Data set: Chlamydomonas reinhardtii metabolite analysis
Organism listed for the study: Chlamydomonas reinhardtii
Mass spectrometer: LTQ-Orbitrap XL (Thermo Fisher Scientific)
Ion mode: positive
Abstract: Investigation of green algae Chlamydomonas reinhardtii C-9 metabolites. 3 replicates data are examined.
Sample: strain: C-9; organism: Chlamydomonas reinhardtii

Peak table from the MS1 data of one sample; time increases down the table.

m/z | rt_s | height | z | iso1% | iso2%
381.635 | 360 | 3.0e5 | 2 | 41 | -
540.612 | 363 | 1.3e6 | 3 | 86 | -
502.301 | 363 | 3.7e5 | 1 | 28 | -
675.356 | 363 | 3.2e5 | 1 | 34 | -
189.980 | 366 | 4.5e5 | 1 | 5 | 39
290.075 | 366 | 3.2e5 | 1 | 10 | 45
171.149 | 372 | 1.1e6 | - | - | -
668.385 | 372 | 3.5e5 | 1 | 35 | -
673.340 | 372 | 2.2e5 | 1 | 34 | -
456.683 | 374 | 6.4e5 | 2 | 50 | -
164.092 | 377 | 6.0e5 | - | - | -
464.681 | 380 | 1.4e6 | 2 | 50 | -
928.355 | 380 | 8.2e5 | 1 | 47 | 11
171.149 | 383 | 1.6e6 | - | - | -
164.092 | 386 | 5.8e6 | 1 | 13 | -
480.667 | 386 | 1.3e6 | 2 | 48 | -
408.259 | 386 | 3.7e5 | 1 | 21 | -
1120.330 | 389 | 1.5e6 | 3 | 194 | -
960.327 | 389 | 3.1e5 | 1 | 45 | -
489.672 | 389 | 2.3e5 | 2 | 46 | -
1679.991 | 392 | 9.1e5 | 2 | 187 | -
390.248 | 392 | 8.9e5 | 1 | 20 | -
1691.482 | 392 | 3.1e5 | 1 | 55 | 15
1691.984 | 392 | 2.8e5 | 1 | 42 | -
165.095 | 397 | 4.0e6 | 1 | 3 | -
164.086 | 397 | 4.5e5 | - | - | -
165.089 | 399 | 3.0e5 | - | - | -
164.092 | 402 | 8.3e7 | 1 | 0 | 1
183.065 | 402 | 6.4e5 | 2 | 13 | -
175.076 | 402 | 5.0e5 | 2 | 11 | -
821.406 | 402 | 3.5e5 | 2 | 95 | -
264.607 | 402 | 3.4e5 | 2 | 21 | -
481.675 | 404 | 1.6e6 | 2 | 54 | -
379.038 | 404 | 1.1e6 | 1 | 6 | -
962.342 | 404 | 4.3e5 | 1 | 61 | 12
164.100 | 404 | 2.4e5 | - | - | -
164.083 | 404 | 2.1e5 | - | - | -
335.162 | 404 | 1.9e5 | 1 | 12 | -
199.180 | 407 | 2.5e5 | - | - | -
216.044 | 409 | 1.4e6 | 1 | 7 | 4
164.092 | 412 | 2.7e7 | - | - | -
171.149 | 412 | 2.5e6 | 1 | 9 | -
205.064 | 415 | 6.6e5 | 1 | 7 | 4
449.675 | 418 | 2.1e5 | 2 | 41 | -
169.053 | 424 | 3.5e5 | 1 | 3 | 3
914.339 | 427 | 2.4e5 | 1 | 50 | 14
457.673 | 430 | 4.0e5 | 2 | 49 | -
187.126 | 433 | 6.0e5 | - | - | -
332.131 | 433 | 3.5e5 | 1 | 12 | -
473.659 | 433 | 3.4e5 | 2 | 49 | -
310.150 | 435 | 4.3e5 | 1 | 11 | -
175.090 | 435 | 2.4e5 | - | - | -
179.064 | 435 | 2.3e5 | - | - | -
355.207 | 435 | 2.0e5 | 1 | 12 | -
392.264 | 438 | 7.1e5 | 1 | 18 | -
488.664 | 438 | 2.9e5 | 2 | 55 | -
540.946 | 441 | 1.3e6 | 3 | 50 | -
1146.754 | 441 | 5.0e5 | - | - | -
1188.765 | 441 | 2.4e5 | 1 | 75 | 28
1101.696 | 443 | 2.1e6 | 1 | 70 | 25
1202.781 | 446 | 2.5e5 | 1 | 67 | 25
551.351 | 449 | 2.0e5 | 2 | 77 | -
171.149 | 451 | 2.1e6 | - | - | -
216.044 | 457 | 1.6e6 | 1 | 8 | 4
298.097 | 457 | 7.1e5 | 1 | 10 | 4
474.667 | 460 | 8.7e5 | 2 | 56 | -
245.077 | 463 | 1.6e6 | 1 | 9 | -
159.028 | 463 | 7.0e5 | 1 | 5 | -
273.084 | 470 | 6.1e6 | 1 | 10 | -
745.319 | 472 | 3.6e5 | 1 | 40 | 7
245.186 | 482 | 2.1e5 | 1 | 12 | -
282.120 | 482 | 1.9e5 | 1 | 16 | -
153.041 | 487 | 2.1e7 | 1 | 7 | -
377.145 | 487 | 4.3e5 | 1 | 18 | -
553.595 | 487 | 2.7e5 | - | - | -
261.090 | 487 | 2.6e5 | 1 | 8 | -
153.041 | 490 | 2.5e7 | 1 | 6 | -
154.038 | 490 | 3.5e5 | - | - | -
631.123 | 490 | 3.1e5 | 1 | 21 | -
217.155 | 495 | 3.8e5 | 1 | 10 | -
153.045 | 495 | 1.9e5 | - | - | -
822.328 | 498 | 4.3e6 | 1 | 49 | 10
411.667 | 502 | 2.1e7 | 2 | 51 | -
822.829 | 502 | 4.1e5 | 1 | 16 | -
413.167 | 502 | 4.1e5 | - | - | -
298.115 | 504 | 5.3e5 | 1 | 11 | -
312.130 | 506 | 5.6e5 | 1 | 10 | -
159.051 | 506 | 3.3e5 | - | - | -
171.149 | 515 | 8.7e5 | - | - | -
415.197 | 515 | 2.0e5 | - | - | -
540.612 | 524 | 1.4e6 | - | - | -
203.139 | 527 | 8.5e5 | 1 | 8 | -
231.170 | 527 | 6.0e5 | 1 | 9 | -
252.109 | 527 | 3.0e5 | 1 | 12 | -
298.114 | 533 | 6.7e5 | 1 | 11 | -
262.038 | 533 | 2.0e5 | - | - | -
1146.754 | 536 | 1.9e5 | - | - | -
269.088 | 544 | 2.4e6 | 1 | 10 | 1
180.088 | 544 | 3.4e5 | - | - | -
291.070 | 544 | 2.4e5 | 1 | 16 | -
